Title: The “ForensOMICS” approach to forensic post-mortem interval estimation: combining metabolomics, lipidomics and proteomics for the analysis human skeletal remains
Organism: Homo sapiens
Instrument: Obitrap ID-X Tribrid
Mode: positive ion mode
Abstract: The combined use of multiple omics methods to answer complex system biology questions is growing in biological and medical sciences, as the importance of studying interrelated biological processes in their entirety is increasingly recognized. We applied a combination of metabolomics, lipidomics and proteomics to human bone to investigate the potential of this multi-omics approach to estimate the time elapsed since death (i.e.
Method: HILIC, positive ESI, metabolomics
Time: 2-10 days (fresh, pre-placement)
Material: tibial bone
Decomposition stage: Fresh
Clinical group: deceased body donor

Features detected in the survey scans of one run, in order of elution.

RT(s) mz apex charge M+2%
189 115.0862 6.4e4 - -
189 184.1075 5.2e4 - -
189 315.1654 3.3e4 - -
190 181.0579 2.5e5 - -
190 675.5416 2.0e5 1 -
190 269.1237 4.8e4 - -
190 393.3109 4.1e4 - -
190 383.2287 3.4e4 - -
190 273.1551 3.4e4 - -
190 474.2900 1.0e5 2 -
190 299.1706 9.0e4 - -
190 452.2772 8.1e4 - -
190 125.1070 7.7e4 - -
190 302.1339 6.5e4 - -
190 496.3032 5.5e4 - -
190 429.2321 5.2e4 - -
190 668.9818 4.3e4 - -
190 347.1921 3.5e4 - -
190 240.1337 3.4e4 - -
191 324.1158 6.5e4 - -
191 292.2111 6.4e4 - -
191 122.0960 6.5e4 - -
192 115.1226 3.6e4 - -
192 127.0498 3.5e4 - -
193 214.1544 2.0e5 1 -
193 430.2640 9.5e4 - -
193 128.0702 5.0e4 - -
193 451.2144 4.1e4 - -
193 130.1335 3.6e4 - -
193 646.9685 3.3e4 - -
193 407.1887 1.1e5 - -
193 518.3157 7.6e4 2 -
193 540.3292 5.6e4 2 -
193 923.6356 4.5e4 2 -
193 411.2962 3.4e4 - -
194 363.1621 2.2e5 1 -
194 341.1802 1.7e5 - -
194 386.2385 9.9e4 - -
194 597.0452 5.3e4 - -
194 295.1756 4.7e4 - -
194 310.1365 4.1e4 - -
194 598.4185 3.7e4 - -
195 385.2072 9.9e4 - -
195 410.1707 7.1e4 - -
195 562.3422 5.2e4 2 -
195 328.1496 5.2e4 - -
195 352.2313 4.2e4 - -
195 350.1317 4.1e4 - -
195 393.2101 3.2e4 - -
195 153.0654 1.4e5 - -
195 169.0327 1.1e5 - -
195 128.1430 6.9e4 - -
195 245.1852 6.5e4 - -
195 154.0494 6.0e4 - -
195 612.7594 5.6e4 - -
195 219.1737 4.4e4 - -
195 815.0752 4.0e4 - -
195 569.0676 3.6e4 - -
195 160.0963 3.1e4 - -
196 140.0702 5.9e4 - -
196 112.0753 3.4e4 - -
197 250.1155 2.1e5 1 -
197 259.1758 1.5e5 - -
197 252.0738 1.3e5 - -
197 211.1072 1.2e5 - -
197 228.1336 1.2e5 - -
197 343.1260 9.7e4 - -
197 173.4592 7.5e4 - -
197 564.2650 6.3e4 - -
197 272.1710 4.4e4 - -
197 584.8567 3.7e4 - -
197 179.0633 3.5e4 - -
197 314.1802 2.0e5 1 -
197 449.2113 8.7e4 - -
198 297.1536 2.4e5 1 -
198 342.2118 8.1e4 - -
198 115.1226 6.6e4 - -
198 196.1075 5.1e4 - -
198 606.3680 4.3e4 - -
198 436.1795 4.1e4 - -
198 338.1314 1.4e5 - -
198 321.1436 1.4e5 - -
198 132.0651 9.4e4 - -
198 224.1001 9.0e4 - -
198 316.1495 8.3e4 - -
198 252.2063 6.6e4 - -
198 612.4247 6.2e4 - -
198 690.9948 6.2e4 - -
198 170.1000 4.4e4 - -
198 584.3553 4.4e4 - -
198 498.2548 4.2e4 - -
198 469.8619 4.2e4 - -
198 628.3823 4.0e4 - -
198 228.2317 4.0e4 - -
198 179.1303 3.6e4 - -
198 641.0713 3.4e4 - -
198 627.0999 3.4e4 - -
198 440.3212 3.4e4 - -
199 646.9690 3.8e4 - -
199 308.1573 3.6e4 - -
200 157.0967 3.1e4 - -
200 253.1275 1.7e5 - -
200 298.1853 1.0e5 - -
200 321.1528 5.1e4 - -
201 190.0971 6.4e4 - -
201 397.2806 6.2e4 - -
201 572.9322 3.7e4 - -
201 240.2317 3.3e4 - -
201 672.4086 3.3e4 - -
202 343.2951 2.8e5 1 -
203 156.1128 9.5e4 - -
203 146.1172 2.8e5 - -
203 151.0611 2.1e5 - -
203 173.4606 1.5e5 - -
203 142.1223 1.2e5 - -
203 514.3892 7.2e4 - -
203 815.0753 7.1e4 - -
203 209.1015 6.5e4 - -
203 185.0916 5.6e4 - -
203 950.7218 5.1e4 - -
203 419.1900 5.1e4 - -
203 745.5850 5.1e4 - -
203 519.3756 4.8e4 - -
203 128.0703 4.7e4 - -
203 254.1592 4.5e4 - -
203 333.2990 4.3e4 - -
203 523.6690 4.3e4 - -
203 584.4721 4.3e4 - -
203 627.4347 4.1e4 - -
203 261.1304 4.1e4 - -
203 641.5380 4.1e4 - -
203 492.3765 3.8e4 - -
203 994.7497 3.4e4 - -
203 439.3818 3.4e4 - -
203 684.2016 3.3e4 - -
203 423.7767 3.2e4 - -
204 102.1274 1.0e5 - -
204 397.2079 1.0e5 - -
204 455.2608 8.1e4 - -
205 384.2238 3.5e4 - -
205 250.1156 5.4e4 - -
205 137.1069 4.5e4 - -
206 115.0862 4.2e4 - -
207 289.2366 3.7e4 - -
207 231.1696 1.2e5 - -
207 144.1015 4.5e4 - -
207 149.1069 4.3e4 - -
207 328.1494 4.2e4 - -
207 844.5850 3.4e4 - -
207 469.2931 3.1e4 - -
208 272.1597 7.1e4 - -
208 294.1417 6.9e4 - -
208 184.1075 3.4e4 - -
209 210.0843 1.4e5 - -
209 118.1222 1.4e5 - -
209 213.1228 7.7e4 - -
209 131.0811 4.3e4 - -
209 153.0630 3.4e4 - -
209 229.0985 3.1e4 - -
210 287.0995 1.8e5 1 -
210 102.0546 9.9e4 - -
210 121.0392 5.9e4 - -
210 169.0578 3.9e4 - -
210 114.0546 3.7e4 - -
210 324.1158 8.8e4 - -
211 302.1339 1.8e5 - -
211 814.5742 1.3e5 - -
211 568.3986 1.0e5 - -
211 282.1441 9.5e4 - -
211 554.0582 8.9e4 3 -
211 227.1020 7.9e4 - -
211 453.3429 6.5e4 - -
211 685.5640 5.9e4 - -
211 627.1004 5.0e4 - -
211 152.0814 4.9e4 - -
211 641.7757 4.4e4 - -
211 130.0495 4.1e4 - -
211 655.8789 4.0e4 - -
211 227.1748 4.0e4 - -
211 484.3794 3.6e4 - -
211 543.3391 3.6e4 - -
211 364.3416 3.6e4 - -
213 116.1178 9.2e4 - -
213 568.7335 6.6e4 - -
213 719.5684 3.5e4 - -
214 726.5226 2.8e5 - -
214 646.4676 1.8e5 - -
214 799.5556 1.6e5 2 -
214 880.1124 1.2e5 - -
214 684.5606 1.2e5 - -
214 256.1286 1.1e5 - -
214 597.7498 9.3e4 - -
214 861.6680 8.5e4 - -
214 445.2877 8.3e4 - -
214 924.1383 7.3e4 - -
214 562.3421 6.9e4 - -
214 518.3163 6.2e4 - -
214 688.4850 5.2e4 - -
214 666.1296 5.1e4 3 -
214 519.0415 4.5e4 3 -
